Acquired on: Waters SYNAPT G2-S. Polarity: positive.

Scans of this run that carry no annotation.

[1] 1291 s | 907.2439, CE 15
msms <- data.frame(m_z = c(147.0647, 207.0277, 221.0781, 266.9922, 268.9897, 281.0461, 283.0455, 341.0128, 342.0135, 343.0080, 355.0581, 355.0649, 356.0636, 357.0622, 429.0788, 430.0781, 431.0835, 907.2429),
  relInt = c(23, 24, 63, 25, 18, 100, 23, 94, 41, 19, 44, 82, 85, 25, 58, 33, 27, 63))

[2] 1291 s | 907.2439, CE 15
msms <- data.frame(m_z = c(73.0460, 147.0633, 207.0307, 221.0811, 222.0819, 266.9958, 281.0463, 282.0462, 341.0131, 342.0144, 343.0106, 355.0604, 356.0563, 356.0669, 357.0598, 429.0811, 430.0807, 907.2399),
  relInt = c(28, 19, 28, 65, 21, 21, 51, 31, 83, 31, 25, 56, 17, 32, 28, 100, 28, 62))

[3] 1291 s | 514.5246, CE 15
msms <- data.frame(m_z = c(60.0532, 91.0515, 216.2579, 240.2623, 241.2713, 268.2864, 268.2942, 333.1419, 340.2574, 357.3881, 382.0298, 385.1437, 389.7429, 406.8609, 422.4651, 423.4702, 458.3281, 514.5268),
  relInt = c(1, 2, 2, 19, 5, 2, 2, 1, 2, 11, 2, 2, 2, 2, 39, 8, 2, 100))

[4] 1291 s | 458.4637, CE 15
msms <- data.frame(m_z = c(58.0632, 91.0532, 135.0765, 135.0819, 212.2274, 212.2336, 308.8671, 313.8357, 324.9808, 366.4026, 367.3987, 367.4088, 368.4123, 370.0748, 385.4554, 411.3849, 413.4532, 458.4651),
  relInt = c(3, 5, 2, 4, 6, 24, 3, 2, 2, 44, 4, 13, 2, 2, 2, 2, 2, 100))

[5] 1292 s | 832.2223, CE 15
msms <- data.frame(m_z = c(73.0458, 147.0644, 207.0298, 221.0813, 266.9938, 267.9912, 281.0465, 282.0518, 283.0470, 341.0085, 341.0153, 355.0627, 356.0659, 357.0574, 400.9759, 415.0265, 429.0804, 832.2239),
  relInt = c(9, 14, 12, 48, 30, 9, 86, 12, 11, 12, 9, 100, 37, 9, 16, 12, 17, 26))

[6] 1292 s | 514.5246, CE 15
msms <- data.frame(m_z = c(85.0994, 127.0529, 226.2491, 240.2652, 241.2662, 314.2655, 347.1373, 347.1542, 422.2409, 422.4617, 422.4726, 423.4662, 424.4704, 424.4803, 480.8424, 482.3195, 491.4501, 514.5250),
  relInt = c(1, 1, 2, 15, 1, 2, 1, 1, 1, 19, 9, 13, 1, 2, 1, 1, 1, 100))

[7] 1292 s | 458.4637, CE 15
msms <- data.frame(m_z = c(91.0532, 132.0952, 136.0842, 184.8242, 198.2180, 212.2333, 213.2333, 213.2403, 214.2421, 279.1266, 305.2722, 348.1850, 366.4023, 367.4061, 368.4133, 413.1644, 441.2793, 458.4652),
  relInt = c(4, 2, 2, 2, 3, 38, 4, 5, 7, 2, 3, 4, 50, 6, 2, 1, 2, 100))

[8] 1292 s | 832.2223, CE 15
msms <- data.frame(m_z = c(73.0453, 147.0645, 149.0426, 207.0262, 207.0314, 221.0806, 221.0854, 222.0798, 223.0814, 266.9925, 281.0472, 282.0438, 326.9604, 341.0123, 355.0635, 356.0668, 429.0799, 832.2330),
  relInt = c(7, 15, 7, 9, 13, 43, 15, 9, 7, 19, 62, 14, 6, 23, 100, 34, 11, 19))

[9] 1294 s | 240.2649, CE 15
msms <- data.frame(m_z = c(98.9729, 98.9764, 114.0969, 140.9664, 158.9727, 180.1005, 182.1529, 193.1700, 201.0573, 208.0607, 213.1004, 240.2644),
  relInt = c(7, 3, 3, 5, 4, 3, 3, 8, 3, 4, 5, 100))

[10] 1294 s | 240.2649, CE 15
msms <- data.frame(m_z = c(81.0439, 104.9445, 118.9115, 133.0752, 155.0825, 158.0081, 158.9756, 180.1731, 183.1030, 195.0891, 240.2618, 240.2683),
  relInt = c(10, 40, 8, 24, 13, 8, 7, 14, 10, 14, 100, 66))

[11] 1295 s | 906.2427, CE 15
msms <- data.frame(m_z = c(207.0307, 221.0826, 266.9965, 281.0428, 281.0519, 282.0473, 283.0464, 324.9848, 326.9559, 341.0128, 342.0164, 355.0640, 356.0651, 429.0818, 430.0801, 431.0783, 593.6143, 906.2518),
  relInt = c(40, 39, 10, 21, 24, 15, 7, 8, 9, 60, 26, 100, 29, 50, 29, 17, 8, 20))

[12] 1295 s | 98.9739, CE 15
msms <- data.frame(m_z = c(51.9402),
  relInt = c(100))

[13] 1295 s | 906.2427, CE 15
msms <- data.frame(m_z = c(73.0465, 147.0636, 207.0288, 221.0816, 222.0833, 281.0477, 282.0522, 341.0115, 342.0114, 343.0092, 355.0659, 356.0650, 357.0585, 429.0817, 430.0777, 430.0865, 431.0822, 906.2416),
  relInt = c(16, 18, 41, 40, 15, 73, 24, 100, 36, 21, 85, 22, 18, 100, 31, 30, 18, 57))

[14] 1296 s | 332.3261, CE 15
msms <- data.frame(m_z = c(58.0646, 91.0530, 92.0563, 240.2647, 241.2687, 332.3254),
  relInt = c(1, 19, 3, 56, 10, 100))

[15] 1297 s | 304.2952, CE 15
msms <- data.frame(m_z = c(58.0666, 78.9814, 91.0530, 92.0568, 125.0676, 159.0972, 184.8270, 186.9700, 210.2176, 212.2334, 213.2315, 213.2364, 219.0090, 220.0956, 250.9684, 266.9994, 295.7849, 304.2959),
  relInt = c(2, 2, 41, 5, 2, 2, 3, 2, 2, 79, 2, 7, 2, 1, 2, 2, 2, 100))

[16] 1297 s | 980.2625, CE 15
msms <- data.frame(m_z = c(147.0641, 207.0313, 221.0763, 221.0819, 281.0473, 282.0494, 295.1010, 341.0121, 343.0100, 355.0576, 355.0673, 356.0637, 415.0307, 429.0781, 430.0844, 503.0988, 504.1022, 980.2573),
  relInt = c(40, 21, 19, 40, 100, 70, 20, 75, 23, 25, 34, 21, 35, 22, 27, 24, 20, 48))

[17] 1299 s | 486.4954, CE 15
msms <- data.frame(m_z = c(92.0549, 170.0861, 182.8646, 198.2233, 212.2250, 212.2350, 240.2645, 241.2675, 310.9376, 321.1361, 324.3400, 394.4328, 395.4392, 395.6852, 396.4378, 443.2543, 483.8941, 486.4932),
  relInt = c(2, 4, 2, 3, 2, 10, 28, 8, 2, 2, 2, 40, 11, 3, 3, 2, 3, 100))

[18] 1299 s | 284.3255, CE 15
msms <- data.frame(m_z = c(120.0456, 121.1004, 133.0355, 139.1179, 180.9540, 210.7935, 250.9614, 252.9465, 257.9987, 259.1523, 261.2301, 266.9962, 269.3257, 284.3274),
  relInt = c(13, 3, 6, 9, 3, 6, 9, 6, 3, 4, 3, 3, 3, 100))

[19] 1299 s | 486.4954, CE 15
msms <- data.frame(m_z = c(91.0534, 108.1403, 125.0579, 163.0602, 199.0909, 212.2281, 212.2335, 240.2627, 240.2680, 265.1170, 269.1447, 351.1270, 394.4339, 394.9447, 395.4389, 396.1113, 396.4450, 486.4947),
  relInt = c(3, 2, 3, 2, 3, 5, 14, 14, 7, 2, 3, 2, 43, 2, 21, 2, 4, 100))

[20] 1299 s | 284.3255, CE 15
msms <- data.frame(m_z = c(130.0637, 137.1055, 166.0481, 168.0782, 168.0858, 184.1690, 186.9680, 204.9794, 212.0902, 227.0733, 227.0807, 244.1403, 250.9637, 251.1010, 252.9433, 254.2456, 266.9992, 284.3246),
  relInt = c(4, 4, 4, 5, 8, 7, 18, 3, 5, 7, 4, 10, 3, 4, 3, 3, 4, 100))

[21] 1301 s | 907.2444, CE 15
msms <- data.frame(m_z = c(147.0632, 207.0293, 221.0824, 266.9951, 281.0472, 282.0492, 341.0110, 342.0130, 344.0087, 355.0617, 355.0692, 356.0638, 357.0610, 402.9726, 429.0839, 430.0826, 431.0796, 907.2410),
  relInt = c(27, 33, 46, 35, 100, 19, 70, 23, 16, 86, 60, 27, 30, 19, 40, 47, 39, 44))

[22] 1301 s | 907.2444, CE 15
msms <- data.frame(m_z = c(73.0462, 147.0629, 207.0295, 221.0808, 266.9955, 281.0454, 282.0463, 341.0132, 342.0140, 343.0085, 355.0537, 355.0681, 356.0649, 429.0819, 430.0789, 430.0862, 431.0786, 907.2397),
  relInt = c(17, 28, 37, 81, 51, 71, 24, 100, 18, 32, 18, 45, 36, 96, 25, 20, 30, 95))

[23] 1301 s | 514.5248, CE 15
msms <- data.frame(m_z = c(58.0653, 91.0544, 172.0668, 240.2631, 240.2678, 241.2695, 242.2685, 254.0708, 268.2950, 347.1476, 410.4411, 422.4663, 423.4701, 424.4704, 448.4461, 497.4094, 500.1580, 514.5258),
  relInt = c(4, 3, 2, 29, 12, 6, 2, 2, 2, 3, 2, 47, 13, 2, 2, 2, 2, 100))

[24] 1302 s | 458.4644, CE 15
msms <- data.frame(m_z = c(91.0546, 142.1607, 153.1111, 198.2187, 210.8701, 212.2332, 213.2356, 219.0893, 290.2755, 300.1393, 360.8476, 366.4055, 367.4047, 367.4123, 385.1786, 397.1005, 405.7969, 458.4651),
  relInt = c(3, 2, 2, 2, 2, 30, 4, 2, 2, 2, 2, 82, 9, 4, 2, 2, 4, 100))

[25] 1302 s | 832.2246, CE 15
msms <- data.frame(m_z = c(73.0456, 147.0635, 207.0277, 221.0807, 266.9935, 267.9953, 281.0461, 282.0452, 283.0432, 326.9602, 341.0114, 355.0580, 355.0660, 356.0674, 357.0596, 400.9749, 415.0269, 832.2239),
  relInt = c(11, 13, 8, 79, 25, 8, 79, 24, 9, 14, 26, 35, 100, 42, 20, 14, 8, 32))

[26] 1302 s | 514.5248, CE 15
msms <- data.frame(m_z = c(212.2349, 226.2476, 227.2530, 235.8005, 240.2664, 241.2651, 244.1024, 254.0918, 255.0669, 260.0982, 346.1305, 404.2347, 422.4641, 423.4567, 423.4738, 424.4716, 450.1817, 514.5244),
  relInt = c(3, 3, 2, 2, 28, 5, 2, 3, 2, 2, 2, 2, 61, 3, 9, 1, 2, 100))

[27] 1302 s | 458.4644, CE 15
msms <- data.frame(m_z = c(91.0537, 149.0429, 198.2196, 199.2181, 212.2348, 213.2387, 258.9643, 284.9718, 339.2859, 343.6645, 354.2603, 366.4013, 367.4029, 367.4136, 390.8829, 430.0878, 439.4523, 458.4645),
  relInt = c(6, 3, 4, 1, 17, 9, 2, 3, 1, 1, 1, 50, 2, 3, 2, 2, 2, 100))

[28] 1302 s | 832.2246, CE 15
msms <- data.frame(m_z = c(147.0634, 207.0328, 221.0794, 222.0800, 266.9927, 281.0467, 282.0474, 326.9592, 341.0125, 355.0638, 356.0615, 356.0704, 357.0583, 357.0653, 400.9779, 415.0306, 503.1000, 832.2219),
  relInt = c(22, 7, 41, 8, 18, 61, 13, 10, 15, 100, 19, 8, 12, 6, 10, 12, 17, 28))

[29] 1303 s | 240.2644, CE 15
msms <- data.frame(m_z = c(51.0492, 52.9665, 76.0971, 80.0490, 83.9529, 98.9756, 106.9926, 117.1174, 129.0562, 130.0889, 137.1171, 161.8469, 162.9531, 169.1800, 171.0647, 189.0608, 205.0422, 240.2634),
  relInt = c(9, 16, 9, 9, 13, 11, 8, 10, 8, 9, 11, 8, 12, 9, 15, 10, 13, 100))

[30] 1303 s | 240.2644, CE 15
msms <- data.frame(m_z = c(78.0393, 116.9828, 134.9395, 144.0556, 158.9743, 169.0740, 184.1659, 201.0675, 207.9948, 217.0868, 240.2645),
  relInt = c(12, 4, 4, 7, 7, 14, 4, 4, 5, 4, 100))
